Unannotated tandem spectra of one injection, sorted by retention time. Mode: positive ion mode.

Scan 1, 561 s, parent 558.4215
[175.1324,999] / [117.0909,965] / [360.1917,583] / [378.6983,341] / [218.1826,319] / [76.0483,289] / [79.0091,287]

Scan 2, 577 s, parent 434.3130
[434.3130,999] / [376.2601,145] / [98.8683,21]

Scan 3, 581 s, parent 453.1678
[453.1672,999] / [77.9172,20] / [120.0401,20] / [240.7550,19] / [74.9863,18]

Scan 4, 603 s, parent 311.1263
[311.1264,999] / [142.9385,789] / [130.9023,77] / [248.8853,64] / [114.1209,51]

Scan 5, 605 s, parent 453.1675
[453.1672,999] / [374.6808,55] / [355.7000,52] / [194.0634,51] / [142.1736,50] / [267.7691,47]

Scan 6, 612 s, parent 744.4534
[105.0705,999] / [744.4576,834] / [121.0655,820] / [89.0602,797] / [133.0868,705] / [727.4311,574] / [269.1555,393] / [177.1134,353] / [87.0445,171] / [147.0814,157] / [91.0547,150] / [313.1815,139] / [131.0864,136] / [223.1132,118] / [225.1291,113] / [103.0548,103] / [221.1399,91] / [165.0917,86] / [149.0970,85] / [251.1442,85] / [623.3669,85] / [175.0974,76] / [401.2331,76] / [131.0709,64] / [95.0496,58] / [295.1715,58] / [299.1871,58] / [445.2617,56]

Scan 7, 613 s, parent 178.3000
[77.0348,999] / [102.0325,920] / [98.9184,843] / [88.8862,763]

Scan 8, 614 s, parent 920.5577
[920.5529,999] / [598.9041,437] / [353.7523,414] / [450.2157,413] / [360.9486,402] / [626.6031,381] / [133.0858,374] / [236.2689,318] / [171.9881,318] / [166.8876,309] / [142.1869,294] / [107.9756,285] / [126.8645,251] / [98.9404,217] / [93.0334,212] / [100.8776,191]

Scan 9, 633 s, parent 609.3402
[124.9998,999] / [484.2010,620] / [558.9504,408] / [169.0258,389] / [482.2673,328] / [520.4855,307] / [164.9163,304] / [338.9786,303] / [98.9838,282] / [147.0797,275] / [152.9451,263] / [118.0896,259]

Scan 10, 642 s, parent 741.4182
[125.0007,999] / [98.9850,445] / [169.0271,398] / [408.1686,332] / [341.9220,324] / [256.7378,303] / [652.5941,273] / [521.6534,271]

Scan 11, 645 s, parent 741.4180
[125.0007,999] / [169.0267,422] / [87.0445,404] / [291.2331,359] / [98.9846,342] / [693.3155,313] / [306.8316,312] / [481.3635,308] / [208.1235,300] / [270.7575,299] / [320.3524,296] / [90.0382,274] / [109.8589,260] / [105.1006,252]

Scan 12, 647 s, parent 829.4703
[124.9997,999] / [291.2315,377] / [493.9765,307] / [323.3792,288] / [234.2191,285] / [515.9533,280] / [367.0249,260] / [169.0254,231] / [108.0015,208] / [125.1359,198] / [126.8638,180] / [107.0505,166] / [103.9920,147] / [93.8840,140] / [99.8801,136]

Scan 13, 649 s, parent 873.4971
[873.4966,999] / [124.9997,236] / [247.2057,117] / [169.0261,111] / [745.7448,62] / [291.2321,61] / [848.7359,61] / [98.9841,56] / [492.8835,52] / [442.6540,50] / [222.7520,50] / [371.3736,49] / [248.7591,47] / [131.9460,46] / [148.0938,43] / [140.0321,37] / [107.8643,34] / [100.0900,31]

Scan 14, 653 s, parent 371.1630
[371.1634,999] / [220.9248,42] / [344.8211,35] / [98.0997,28] / [254.8349,28]

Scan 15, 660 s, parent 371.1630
[371.1626,999] / [178.3018,504] / [178.2923,125] / [247.6482,61] / [75.4319,55] / [106.6241,53] / [100.7115,51] / [150.0757,50] / [69.6354,49] / [78.3172,48]

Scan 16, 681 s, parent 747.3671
[747.3729,999] / [385.1816,887] / [426.2082,112]

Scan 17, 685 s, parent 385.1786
[385.1789,999] / [252.2917,35] / [162.0802,31] / [92.8991,29]

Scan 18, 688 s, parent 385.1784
[178.2955,999] / [178.3055,448] / [202.7517,163] / [147.2711,142] / [157.6813,141] / [234.1867,138] / [230.6420,125]

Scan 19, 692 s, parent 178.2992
[168.8262,999] / [151.9965,952] / [172.8864,824]

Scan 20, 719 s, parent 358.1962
[358.1965,999] / [343.1731,400] / [179.0523,84] / [139.0211,51] / [151.0211,49] / [153.0368,24] / [195.0841,23] / [315.1404,17]

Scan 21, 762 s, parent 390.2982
[390.2982,999] / [325.8219,67] / [77.0211,56]

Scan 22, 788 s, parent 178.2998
[134.0965,999] / [155.0533,653] / [119.0485,444] / [92.0030,431] / [100.9729,400]

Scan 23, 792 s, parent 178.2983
[134.0962,999] / [149.1200,729] / [103.8627,595]

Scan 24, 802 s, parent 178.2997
[134.0963,999] / [149.1198,524] / [163.1355,303] / [155.0532,245] / [135.1039,176] / [131.8792,175] / [111.0082,167] / [161.0449,163] / [169.1895,159] / [59.0155,159] / [66.9452,158]

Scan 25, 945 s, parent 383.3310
[383.3308,999] / [81.0698,107] / [95.0856,67] / [255.8392,55] / [144.8313,49] / [280.2033,45] / [294.9066,44] / [96.1240,44] / [121.1011,43] / [77.0510,42]

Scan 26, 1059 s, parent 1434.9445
[1430.3115,999] / [1405.1378,956] / [1432.2155,921] / [1247.2158,873] / [129.1023,765] / [1433.0267,710] / [1347.3469,696] / [1432.4824,687] / [1427.8691,682] / [1430.5278,620] / [1430.7379,584] / [1000.8193,582] / [1428.0677,572] / [1430.9197,553] / [1430.0955,550] / [136.0757,452] / [1419.0337,384] / [440.2253,364] / [388.4656,332]

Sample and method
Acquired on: Orbitrap Fusion Lumos
Preparation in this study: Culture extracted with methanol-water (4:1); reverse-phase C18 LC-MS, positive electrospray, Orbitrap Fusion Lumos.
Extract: methanol-water (4:1)
Material: culture
Treatment: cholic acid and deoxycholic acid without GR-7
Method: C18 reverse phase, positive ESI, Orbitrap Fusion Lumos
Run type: medium control
Title: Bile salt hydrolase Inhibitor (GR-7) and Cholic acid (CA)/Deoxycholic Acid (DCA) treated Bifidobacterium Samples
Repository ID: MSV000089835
